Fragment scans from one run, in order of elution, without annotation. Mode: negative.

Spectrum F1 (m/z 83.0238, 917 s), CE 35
pic 65.0132 / 11
pic 68.0004 / 5
pic 75.8989 / 6
pic 83.0238 / 999

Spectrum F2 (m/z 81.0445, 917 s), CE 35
pic 57.9539 / 9
pic 63.9612 / 9
pic 64.0180 / 52
pic 65.0133 / 168
pic 69.0423 / 8
pic 78.9577 / 16
pic 81.0445 / 999

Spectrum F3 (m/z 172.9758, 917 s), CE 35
pic 65.0133 / 30
pic 74.9925 / 510
pic 90.9701 / 177
pic 119.0238 / 25
pic 132.0555 / 56
pic 132.9832 / 999
pic 146.0349 / 36
pic 154.9464 / 120
pic 154.9587 / 92
pic 172.9760 / 903

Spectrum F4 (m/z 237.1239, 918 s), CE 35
pic 74.9925 / 200
pic 136.9389 / 176
pic 138.9361 / 77
pic 161.0930 / 61
pic 193.1336 / 67
pic 196.9271 / 319
pic 210.0774 / 62
pic 221.0418 / 86
pic 221.7736 / 49
pic 237.1241 / 999

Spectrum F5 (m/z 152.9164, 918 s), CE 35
pic 74.9926 / 21
pic 78.9577 / 6
pic 134.9593 / 15
pic 152.9165 / 999

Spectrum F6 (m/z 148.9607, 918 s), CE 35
pic 74.9925 / 602
pic 75.9932 / 15
pic 106.0399 / 13
pic 148.9608 / 999

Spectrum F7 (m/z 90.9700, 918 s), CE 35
pic 50.0024 / 21
pic 59.9661 / 7
pic 74.9895 / 92
pic 90.9701 / 999

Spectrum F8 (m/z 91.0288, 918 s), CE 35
pic 50.0023 / 238
pic 59.9660 / 70
pic 74.9895 / 837
pic 91.0289 / 999

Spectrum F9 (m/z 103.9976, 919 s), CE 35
pic 60.0078 / 999
pic 60.9429 / 212
pic 75.9936 / 213

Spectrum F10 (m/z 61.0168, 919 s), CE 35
pic 60.9918 / 999

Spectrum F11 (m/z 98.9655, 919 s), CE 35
pic 81.9519 / 208
pic 98.9628 / 999

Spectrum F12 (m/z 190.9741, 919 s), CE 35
pic 74.9926 / 8
pic 90.9701 / 37
pic 108.0556 / 6
pic 132.9834 / 17
pic 150.9583 / 29
pic 164.9385 / 95
pic 190.9741 / 999

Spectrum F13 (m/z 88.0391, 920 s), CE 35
pic 61.1579 / 103
pic 61.2245 / 114
pic 61.2780 / 102
pic 64.5316 / 112
pic 66.5054 / 108
pic 69.2872 / 110
pic 70.4016 / 116
pic 86.0464 / 111
pic 88.0391 / 999

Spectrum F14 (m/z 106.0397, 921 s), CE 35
pic 56.8941 / 8
pic 64.0180 / 114
pic 65.0133 / 143
pic 96.9425 / 9
pic 106.0398 / 999

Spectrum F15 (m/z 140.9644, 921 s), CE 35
pic 63.9612 / 56
pic 74.9925 / 999

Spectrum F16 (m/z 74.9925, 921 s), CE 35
pic 74.9925 / 999

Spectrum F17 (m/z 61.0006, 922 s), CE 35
pic 60.9918 / 999

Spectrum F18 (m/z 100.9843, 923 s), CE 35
pic 56.9946 / 422
pic 58.0287 / 513
pic 60.9919 / 315
pic 70.9104 / 116
pic 74.9925 / 999
pic 96.0896 / 117

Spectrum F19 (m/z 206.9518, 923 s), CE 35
pic 74.9925 / 13
pic 132.9832 / 62
pic 206.9518 / 999

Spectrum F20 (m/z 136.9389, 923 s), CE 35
pic 136.8619 / 14
pic 136.9389 / 999
pic 136.9784 / 12
pic 137.0345 / 7

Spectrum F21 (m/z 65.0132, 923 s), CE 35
pic 64.0053 / 21
pic 64.9691 / 8
pic 65.0133 / 999

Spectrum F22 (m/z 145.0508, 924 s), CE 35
pic 64.0181 / 56
pic 65.0133 / 48
pic 77.0132 / 117
pic 78.9529 / 43
pic 79.0377 / 43
pic 100.9246 / 90
pic 118.0398 / 999
pic 125.9931 / 44
pic 142.0136 / 51
pic 145.0510 / 319

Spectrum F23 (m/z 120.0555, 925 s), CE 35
pic 61.9870 / 19
pic 65.0132 / 40
pic 65.9973 / 19
pic 79.0289 / 42
pic 92.9341 / 12
pic 94.9917 / 17
pic 105.0321 / 18
pic 120.0556 / 999

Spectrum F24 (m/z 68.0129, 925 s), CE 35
pic 50.0024 / 343
pic 65.9973 / 33
pic 68.0129 / 999

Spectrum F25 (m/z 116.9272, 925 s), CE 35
pic 57.0333 / 10
pic 59.0126 / 11
pic 73.0283 / 75
pic 76.9902 / 9
pic 78.9677 / 7
pic 87.0745 / 6
pic 90.0085 / 48
pic 92.9752 / 7
pic 99.9245 / 184
pic 116.9273 / 999

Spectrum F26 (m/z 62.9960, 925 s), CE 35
pic 60.9918 / 9
pic 62.9961 / 999

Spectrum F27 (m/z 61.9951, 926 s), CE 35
pic 60.9919 / 5
pic 61.9871 / 999
pic 61.9951 / 288

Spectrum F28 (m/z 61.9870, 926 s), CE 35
pic 61.9871 / 999
pic 61.9952 / 278

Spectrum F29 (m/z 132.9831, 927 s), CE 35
pic 65.0133 / 21
pic 67.0289 / 6
pic 74.9895 / 10
pic 74.9925 / 80
pic 91.0289 / 21
pic 92.0240 / 5
pic 92.0323 / 5
pic 93.0000 / 43
pic 106.0398 / 16
pic 132.9832 / 999

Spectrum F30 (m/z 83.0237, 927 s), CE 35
pic 56.0004 / 7
pic 65.0132 / 5
pic 83.0238 / 999

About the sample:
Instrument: Q Exactive
Study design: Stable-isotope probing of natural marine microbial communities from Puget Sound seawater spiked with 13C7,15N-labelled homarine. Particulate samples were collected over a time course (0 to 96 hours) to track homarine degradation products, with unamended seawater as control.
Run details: run type: blank; method: HILIC negative mode DDA
Project: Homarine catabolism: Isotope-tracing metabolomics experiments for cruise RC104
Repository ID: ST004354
